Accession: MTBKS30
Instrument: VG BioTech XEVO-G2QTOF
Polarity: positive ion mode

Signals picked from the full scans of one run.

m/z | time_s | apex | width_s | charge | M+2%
97.970 | 9 | 8.5e1 | 3 | - | -
100.932 | 9 | 4.6e1 | 4 | - | -
97.968 | 21 | 1.0e2 | 6 | - | -
141.959 | 21 | 6.2e1 | 5 | - | -
141.957 | 25 | 6.3e1 | 2 | - | -
97.968 | 31 | 4.3e1 | 2 | - | -
97.972 | 33 | 4.8e1 | 2 | - | -
97.969 | 40 | 7.4e1 | 4 | - | -
76.022 | 61 | 7.0e1 | 2 | - | -
115.955 | 66 | 5.5e1 | 3 | - | -
132.140 | 77 | 1.7e2 | 2 | - | -
111.013 | 90 | 4.4e1 | 6 | - | -
135.042 | 129 | 6.4e1 | 2 | - | -
163.039 | 130 | 6.3e2 | 4 | 1 | -
120.080 | 137 | 6.9e2 | 3 | - | -
121.087 | 137 | 5.2e1 | 3 | - | -
103.056 | 138 | 6.7e1 | 4 | - | -
163.038 | 160 | 8.4e2 | 5 | - | -
145.029 | 162 | 9.6e1 | 5 | - | -
691.188 | 171 | 2.2e2 | 12 | - | -
448.108 | 172 | 1.1e2 | 5 | - | -
447.112 | 173 | 6.1e2 | 5 | - | -
111.044 | 174 | 6.4e1 | 5 | - | -
448.118 | 175 | 1.4e2 | 8 | - | -
163.040 | 176 | 8.7e1 | 6 | - | -
447.108 | 176 | 4.0e2 | 4 | - | -
691.209 | 176 | 1.0e2 | 5 | - | -
692.200 | 176 | 6.9e1 | 4 | - | -
163.036 | 178 | 1.7e2 | 6 | - | -
692.170 | 178 | 3.7e1 | 7 | - | -
709.208 | 180 | 1.5e2 | 2 | - | -
517.149 | 180 | 5.5e1 | 3 | - | -
355.102 | 180 | 2.4e1 | 5 | - | -
89.039 | 183 | 1.4e2 | 2 | - | -
181.049 | 183 | 4.3e1 | 5 | - | -
107.048 | 183 | 1.3e2 | 3 | - | -
89.034 | 183 | 8.8e1 | 4 | - | -
163.038 | 184 | 1.2e4 | 5 | 1 | -
135.043 | 184 | 7.8e2 | 5 | 1 | -
145.028 | 186 | 1.6e3 | 5 | 1 | -
355.102 | 186 | 6.1e2 | 5 | - | -
117.032 | 186 | 5.3e2 | 5 | - | -
356.113 | 188 | 8.6e1 | 5 | - | -
355.110 | 189 | 6.9e1 | 3 | - | -
111.041 | 190 | 4.2e1 | 6 | - | -
163.039 | 204 | 2.5e3 | 5 | 1 | -
117.033 | 204 | 1.6e2 | 2 | - | -
145.028 | 205 | 2.6e2 | 3 | - | -
135.044 | 207 | 1.7e2 | 5 | - | -
91.053 | 211 | 9.4e1 | 4 | - | -
257.048 | 244 | 6.9e1 | 2 | - | -
305.042 | 244 | 4.8e1 | 4 | - | -
137.028 | 244 | 4.2e1 | 2 | - | -
127.039 | 244 | 1.2e2 | 2 | - | -
165.015 | 244 | 1.0e2 | 3 | - | -
303.050 | 245 | 8.2e3 | 3 | 1 | 3
145.050 | 245 | 1.7e2 | 1 | - | -
121.032 | 245 | 4.6e1 | 4 | - | -
81.034 | 245 | 4.3e1 | 2 | - | -
137.024 | 246 | 2.1e2 | 3 | - | -
153.017 | 246 | 2.0e2 | 2 | - | -
165.017 | 246 | 1.6e2 | 2 | - | -
303.048 | 255 | 6.6e2 | 1 | - | -
630.205 | 270 | 1.6e2 | 2 | - | -
820.292 | 287 | 1.9e2 | 2 | - | -
818.270 | 287 | 5.4e2 | 2 | - | -
510.187 | 302 | 2.2e2 | 4 | - | -
463.171 | 303 | 6.3e1 | 8 | - | -
527.191 | 304 | 6.2e2 | 4 | 1 | -
475.168 | 316 | 2.3e2 | 5 | - | -
511.199 | 317 | 2.9e2 | 2 | - | -
493.213 | 317 | 5.7e1 | 4 | - | -
591.154 | 319 | 1.2e3 | 5 | - | -
465.190 | 319 | 1.3e2 | 3 | - | -
475.190 | 319 | 9.6e1 | 5 | - | -
493.191 | 319 | 4.9e2 | 5 | 1 | -
509.181 | 326 | 6.7e2 | 2 | - | -
510.193 | 327 | 1.3e2 | 3 | - | -
510.172 | 327 | 7.8e1 | 5 | - | -
625.151 | 329 | 5.1e2 | 6 | - | -
625.169 | 331 | 2.7e2 | 6 | - | -
499.201 | 331 | 1.8e2 | 6 | - | -
509.169 | 331 | 1.7e2 | 4 | - | -
626.168 | 333 | 1.1e2 | 6 | - | -
527.171 | 336 | 3.6e1 | 4 | - | -
527.194 | 343 | 2.1e2 | 2 | - | -
511.190 | 343 | 1.1e2 | 2 | - | -
529.208 | 344 | 1.0e2 | 1 | - | -
465.180 | 349 | 7.6e1 | 9 | - | -
105.068 | 349 | 4.1e1 | 5 | - | -
483.201 | 351 | 2.1e3 | 8 | 1 | 6
465.198 | 352 | 1.3e2 | 6 | - | -
119.084 | 352 | 4.2e1 | 8 | - | -
493.189 | 397 | 5.6e2 | 3 | - | -
187.080 | 397 | 1.1e2 | 2 | - | -
159.081 | 397 | 2.9e1 | 3 | - | -
475.181 | 399 | 9.2e1 | 2 | - | -
145.063 | 399 | 7.6e1 | 3 | - | -
494.206 | 399 | 1.6e2 | 2 | - | -
283.264 | 653 | 9.6e1 | 4 | - | -
